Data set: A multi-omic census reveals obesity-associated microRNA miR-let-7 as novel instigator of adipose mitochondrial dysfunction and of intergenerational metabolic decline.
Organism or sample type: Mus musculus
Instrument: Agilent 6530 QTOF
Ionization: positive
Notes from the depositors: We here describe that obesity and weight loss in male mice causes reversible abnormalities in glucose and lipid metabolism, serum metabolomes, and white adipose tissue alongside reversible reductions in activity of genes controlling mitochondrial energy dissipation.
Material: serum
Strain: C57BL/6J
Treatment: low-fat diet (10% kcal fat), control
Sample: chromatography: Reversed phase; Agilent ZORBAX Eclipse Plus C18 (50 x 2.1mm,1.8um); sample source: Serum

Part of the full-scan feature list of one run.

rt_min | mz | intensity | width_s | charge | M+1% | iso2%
5.49 | 77.039 | 4.0e3 | 7 | - | - | -
5.50 | 121.139 | 1.7e3 | 3 | - | - | -
5.50 | 147.078 | 1.2e3 | 6 | - | - | -
5.50 | 163.040 | 8.1e2 | 2 | - | - | -
5.50 | 234.114 | 7.2e2 | 2 | - | - | -
5.50 | 500.344 | 1.1e3 | 2 | - | - | -
5.50 | 103.054 | 9.2e2 | 5 | - | - | -
5.51 | 263.088 | 2.3e3 | 2 | - | - | -
5.51 | 426.273 | 7.8e2 | 2 | - | - | -
5.52 | 241.108 | 2.3e3 | 2 | - | - | -
5.52 | 114.126 | 1.1e3 | 2 | - | - | -
5.52 | 470.297 | 7.7e2 | 1 | - | - | -
5.53 | 122.059 | 2.3e3 | 11 | - | - | -
5.53 | 205.087 | 1.3e3 | 2 | - | - | -
5.53 | 93.070 | 9.5e2 | 2 | - | - | -
5.54 | 133.086 | 2.3e3 | 5 | - | - | -
5.54 | 207.067 | 1.5e3 | 2 | - | - | -
5.55 | 105.045 | 6.9e2 | 7 | - | - | -
5.56 | 623.244 | 2.3e3 | 1 | - | - | -
5.56 | 285.134 | 1.8e3 | 2 | - | - | -
5.57 | 177.110 | 9.9e2 | 4 | - | - | -
5.57 | 203.071 | 9.5e2 | 2 | - | - | -
5.57 | 221.085 | 3.7e3 | 2 | - | - | -
5.57 | 89.060 | 1.7e3 | 5 | - | - | -
5.58 | 405.244 | 1.0e3 | 3 | - | - | -
5.61 | 226.145 | 2.9e3 | 2 | - | - | -
5.61 | 417.148 | 1.0e3 | 2 | - | - | -
5.62 | 395.165 | 3.5e3 | 2 | 1 | 30 | -
5.62 | 573.263 | 2.5e3 | 2 | 1 | 27 | -
5.62 | 535.314 | 1.7e3 | 2 | - | - | -
5.62 | 242.285 | 1.1e3 | 2 | - | - | -
5.62 | 617.294 | 8.2e2 | 2 | - | - | -
5.63 | 358.126 | 3.6e3 | 2 | - | - | -
5.63 | 601.317 | 2.7e3 | 2 | 1 | 30 | -
5.63 | 439.191 | 2.5e3 | 1 | - | - | -
5.63 | 336.147 | 1.1e3 | 2 | - | - | -
5.63 | 374.099 | 1.1e3 | 1 | - | - | -
5.63 | 338.165 | 8.8e2 | 2 | - | - | -
5.63 | 645.341 | 8.5e2 | 2 | - | - | -
5.64 | 478.262 | 2.3e3 | 2 | - | - | -
5.64 | 483.210 | 1.4e3 | 3 | - | - | -
5.64 | 211.133 | 1.3e3 | 2 | - | - | -
5.64 | 229.141 | 1.0e3 | 2 | - | - | -
5.65 | 367.173 | 1.4e3 | 5 | - | - | -
5.65 | 522.287 | 1.2e3 | 2 | - | - | -
5.65 | 252.123 | 1.1e3 | 2 | - | - | -
5.65 | 249.111 | 1.0e3 | 8 | - | - | -
5.65 | 189.093 | 8.7e2 | 1 | - | - | -
5.65 | 235.096 | 2.3e3 | 2 | - | - | -
5.65 | 571.248 | 8.9e2 | 8 | - | - | -
5.66 | 191.104 | 2.3e3 | 3 | - | - | -
5.66 | 295.189 | 2.2e3 | 2 | - | - | -
5.66 | 169.122 | 1.8e3 | 3 | - | - | -
5.66 | 202.143 | 1.2e3 | 2 | - | - | -
5.67 | 227.125 | 1.1e3 | 2 | - | - | -
5.67 | 130.050 | 8.8e2 | 2 | - | - | -
5.68 | 527.225 | 1.0e3 | 2 | - | - | -
5.68 | 419.319 | 9.5e2 | 5 | - | - | -
5.68 | 151.111 | 8.0e2 | 6 | - | - | -
5.69 | 149.023 | 1.3e3 | 2 | - | - | -
5.69 | 314.304 | 1.2e3 | 2 | - | - | -
5.69 | 514.356 | 7.9e2 | 2 | - | - | -
5.69 | 143.037 | 7.8e2 | 2 | - | - | -
5.70 | 136.048 | 7.2e2 | 5 | - | - | -
5.70 | 140.068 | 1.7e3 | 9 | - | - | -
5.70 | 377.237 | 8.1e2 | 4 | - | - | -
5.70 | 81.520 | 7.6e2 | 16 | - | - | -
5.71 | 373.277 | 1.1e3 | 1 | - | - | -
5.72 | 230.248 | 3.7e3 | 2 | - | - | -
5.73 | 315.180 | 8.2e2 | 3 | - | - | -
5.73 | 439.181 | 8.0e2 | 3 | - | - | -
5.74 | 290.268 | 3.9e3 | 2 | - | - | -
5.74 | 147.078 | 1.0e3 | 3 | - | - | -
5.74 | 307.152 | 8.9e2 | 2 | - | - | -
5.74 | 550.284 | 8.4e2 | 3 | - | - | -
5.74 | 456.330 | 7.2e2 | 2 | - | - | -
5.75 | 141.958 | 2.9e3 | 38 | - | - | -
5.75 | 235.097 | 9.8e2 | 2 | - | - | -
5.75 | 342.167 | 1.0e3 | 3 | - | - | -
5.75 | 527.223 | 8.5e2 | 10 | - | - | -
5.75 | 255.155 | 7.4e2 | 3 | - | - | -
5.76 | 320.186 | 2.9e3 | 4 | - | - | -
5.76 | 89.507 | 1.8e3 | 9 | - | - | -
5.76 | 393.158 | 1.3e3 | 1 | - | - | -
5.76 | 328.320 | 1.0e3 | 2 | - | - | -
5.76 | 136.049 | 8.4e2 | 7 | - | - | -
5.76 | 167.014 | 6.9e2 | 5 | - | - | -
5.77 | 185.118 | 1.2e3 | 8 | - | - | -
5.77 | 432.221 | 1.2e3 | 2 | - | - | -
5.77 | 106.087 | 7.3e2 | 8 | - | - | -
5.79 | 321.190 | 7.5e2 | 3 | - | - | -
5.80 | 524.365 | 7.6e2 | 6 | - | - | -
5.80 | 420.260 | 1.3e3 | 3 | 1 | 40 | -
5.81 | 200.237 | 2.4e3 | 2 | - | - | -
5.81 | 271.150 | 1.0e3 | 6 | - | - | -
5.81 | 288.290 | 2.7e3 | 2 | - | - | -
5.82 | 406.202 | 7.1e2 | 4 | - | - | -
5.82 | 277.152 | 6.9e2 | 3 | - | - | -
5.83 | 223.171 | 1.2e3 | 2 | - | - | -
5.83 | 213.150 | 8.0e2 | 3 | - | - | -
5.84 | 228.161 | 2.4e3 | 2 | - | - | -
5.85 | 304.282 | 1.7e3 | 3 | - | - | -
5.85 | 257.174 | 1.0e3 | 2 | - | - | -
5.85 | 524.370 | 8.3e2 | 3 | - | - | -
5.85 | 223.987 | 8.2e2 | 5 | - | - | -
5.85 | 276.159 | 2.1e3 | 4 | - | - | -
5.85 | 182.984 | 1.8e3 | 39 | - | - | -
5.85 | 121.139 | 1.7e3 | 28 | - | - | -
5.86 | 272.258 | 2.2e3 | 2 | - | - | -
5.86 | 143.036 | 1.2e3 | 4 | - | - | -
5.86 | 263.125 | 7.3e2 | 5 | - | - | -
5.86 | 214.253 | 2.5e3 | 3 | - | - | -
5.87 | 373.272 | 2.3e3 | 3 | 1 | 27 | -
5.87 | 391.285 | 3.6e3 | 2 | 1 | 28 | -
5.87 | 373.275 | 2.4e3 | 3 | - | - | -
5.87 | 355.263 | 7.8e2 | 2 | - | - | -
5.87 | 178.119 | 7.5e2 | 6 | - | - | -
5.88 | 381.250 | 2.2e3 | 3 | - | - | -
5.88 | 344.292 | 1.8e3 | 2 | - | - | -
5.89 | 320.186 | 1.2e3 | 2 | - | - | -
5.89 | 90.508 | 7.1e2 | 6 | - | - | -
5.89 | 121.169 | 9.4e2 | 4 | - | - | -
5.90 | 136.049 | 9.1e2 | 9 | - | - | -
5.90 | 125.986 | 1.5e3 | 29 | - | - | -
5.90 | 943.989 | 9.5e2 | 15 | - | - | -
5.91 | 223.169 | 8.0e2 | 2 | - | - | -
5.92 | 471.180 | 7.5e2 | 4 | - | - | -
5.92 | 118.086 | 1.3e3 | 22 | - | - | -
5.92 | 451.198 | 1.3e3 | 9 | - | - | -
5.93 | 352.223 | 2.1e3 | 2 | 1 | 31 | -
5.93 | 684.168 | 1.2e3 | 3 | 1 | 54 | -
5.93 | 156.042 | 8.9e2 | 4 | - | - | -
5.94 | 274.194 | 1.6e3 | 3 | - | - | -
5.96 | 199.168 | 8.7e2 | 2 | - | - | -
5.96 | 275.151 | 7.9e2 | 2 | - | - | -
5.97 | 274.144 | 3.2e3 | 4 | - | - | -
5.97 | 252.179 | 1.1e3 | 2 | - | - | -
5.97 | 276.159 | 1.0e3 | 3 | - | - | -
5.97 | 515.208 | 1.4e3 | 3 | - | - | -
5.97 | 420.311 | 1.0e3 | 4 | - | - | -
5.97 | 219.138 | 8.7e2 | 2 | - | - | -
5.97 | 257.136 | 8.1e2 | 2 | - | - | -
5.97 | 223.990 | 8.1e2 | 10 | - | - | -
5.98 | 515.202 | 1.4e3 | 3 | - | - | -
5.98 | 575.140 | 1.0e3 | 5 | 1 | 39 | -
5.98 | 240.161 | 9.7e2 | 2 | - | - | -
5.98 | 537.183 | 7.9e2 | 5 | - | - | -
5.98 | 559.169 | 4.1e3 | 3 | 1 | 29 | -
5.98 | 182.982 | 1.6e3 | 3 | - | - | -
5.99 | 213.146 | 1.2e3 | 3 | - | - | -
5.99 | 299.186 | 1.1e3 | 2 | - | - | -
6.00 | 492.279 | 1.7e3 | 2 | - | - | -
6.00 | 317.199 | 1.7e3 | 2 | - | - | -
6.00 | 441.295 | 1.4e3 | 5 | - | - | -
6.00 | 448.255 | 2.9e3 | 2 | 1 | 30 | -
6.00 | 524.368 | 1.0e3 | 7 | - | - | -
6.01 | 302.305 | 3.8e3 | 2 | - | - | -
6.01 | 149.024 | 8.3e2 | 1 | - | - | -
6.01 | 583.253 | 1.1e3 | 2 | - | - | -
6.01 | 121.170 | 1.1e3 | 9 | - | - | -
6.01 | 368.203 | 7.2e2 | 4 | - | - | -
6.02 | 223.167 | 2.1e3 | 3 | - | - | -
6.02 | 227.131 | 8.7e2 | 3 | - | - | -
6.02 | 81.521 | 9.1e2 | 3 | - | - | -
6.03 | 258.282 | 1.1e3 | 2 | - | - | -
6.03 | 524.371 | 1.1e3 | 6 | - | - | -
6.03 | 271.159 | 8.6e2 | 8 | - | - | -
6.03 | 59.061 | 7.0e2 | 5 | - | - | -
6.03 | 263.129 | 3.3e3 | 2 | - | - | -
6.03 | 604.194 | 2.7e3 | 4 | - | - | -
6.03 | 365.161 | 2.4e3 | 2 | - | - | -
6.03 | 619.168 | 2.2e3 | 4 | - | - | -
6.03 | 581.210 | 1.5e3 | 4 | - | - | -
6.03 | 322.132 | 8.8e2 | 2 | - | - | -
6.03 | 576.265 | 8.0e2 | 3 | - | - | -
6.04 | 266.152 | 1.3e3 | 5 | - | - | -
6.04 | 318.297 | 9.7e2 | 4 | - | - | -
6.04 | 133.103 | 8.8e2 | 3 | - | - | -
6.05 | 272.152 | 3.4e3 | 3 | - | - | -
6.06 | 274.146 | 1.7e3 | 3 | - | - | -
6.06 | 100.158 | 8.2e2 | 4 | - | - | -
6.07 | 620.287 | 1.6e3 | 4 | - | - | -
6.07 | 625.239 | 1.6e3 | 4 | - | - | -
6.07 | 302.140 | 1.3e3 | 2 | - | - | -
6.07 | 272.252 | 1.8e3 | 2 | - | - | -
6.07 | 663.195 | 1.7e3 | 3 | 1 | 38 | -
6.07 | 271.152 | 8.3e2 | 6 | - | - | -
6.08 | 355.208 | 9.2e2 | 2 | - | - | -
6.08 | 294.235 | 9.1e2 | 2 | - | - | -
6.08 | 378.237 | 1.7e3 | 2 | - | - | -
6.08 | 121.172 | 8.6e2 | 2 | - | - | -
6.09 | 691.247 | 3.9e3 | 2 | 1 | 28 | -
6.09 | 301.078 | 1.3e3 | 2 | - | - | -
6.10 | 279.097 | 2.6e3 | 2 | - | - | -
6.11 | 270.316 | 2.3e3 | 2 | - | - | -
6.11 | 223.987 | 9.2e2 | 13 | - | - | -
6.11 | 109.101 | 4.1e3 | 2 | - | - | -
6.11 | 669.263 | 2.2e3 | 2 | 1 | 34 | -
6.11 | 342.372 | 2.0e3 | 2 | - | - | -
6.11 | 664.308 | 1.4e3 | 4 | - | - | -
